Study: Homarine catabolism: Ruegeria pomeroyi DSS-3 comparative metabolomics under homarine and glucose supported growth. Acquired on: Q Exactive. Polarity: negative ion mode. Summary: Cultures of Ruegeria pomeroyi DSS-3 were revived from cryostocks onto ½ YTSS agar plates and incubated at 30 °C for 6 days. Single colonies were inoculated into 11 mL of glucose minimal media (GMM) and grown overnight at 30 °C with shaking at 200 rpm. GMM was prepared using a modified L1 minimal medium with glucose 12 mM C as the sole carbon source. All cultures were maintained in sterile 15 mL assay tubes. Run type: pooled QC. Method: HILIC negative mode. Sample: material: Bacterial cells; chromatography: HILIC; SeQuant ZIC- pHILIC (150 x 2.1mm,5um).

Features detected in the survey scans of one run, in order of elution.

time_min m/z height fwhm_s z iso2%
21.80 250.947 4.2e4 10 - -
21.81 165.018 3.8e4 20 - -
21.85 61.017 1.3e5 12 - -
21.86 214.080 1.2e5 28 - -
21.86 61.017 9.6e4 16 - -
21.89 156.041 4.8e4 10 - -
21.89 181.072 4.7e4 32 - -
21.89 180.041 4.3e4 8 - -
21.89 174.954 4.1e4 42 - -
21.89 230.068 3.8e4 6 - -
21.91 200.094 5.6e4 13 - -
21.93 96.968 1.3e5 24 - -
21.93 107.037 5.0e4 10 - -
21.97 162.078 5.8e4 78 - -
21.99 153.030 5.2e4 56 - -
22.01 94.040 6.6e4 21 - -
22.01 232.084 5.4e4 27 - -
22.02 68.994 6.4e4 152 - -
22.02 61.037 5.3e4 7 - -
22.04 185.046 5.0e4 14 - -
22.06 90.009 2.2e5 8 - -
22.06 119.024 2.2e5 7 - -
22.06 186.078 1.8e5 97 - -
22.06 133.040 1.7e5 13 - -
22.06 173.046 1.3e5 41 - -
22.06 150.030 1.2e5 24 - -
22.06 216.089 1.1e5 29 - -
22.06 217.073 8.4e4 9 - -
22.06 115.029 7.8e4 15 - -
22.06 160.062 7.8e4 9 - -
22.06 158.035 7.1e4 6 - -
22.06 183.067 6.6e4 23 - -
22.06 176.057 6.1e4 19 - -
22.06 196.062 5.6e4 29 - -
22.06 199.062 5.4e4 25 - -
22.06 207.088 5.2e4 10 - -
22.06 225.089 5.1e4 26 - -
22.06 255.100 5.0e4 15 - -
22.06 220.084 5.0e4 21 - -
22.06 213.088 4.8e4 10 - -
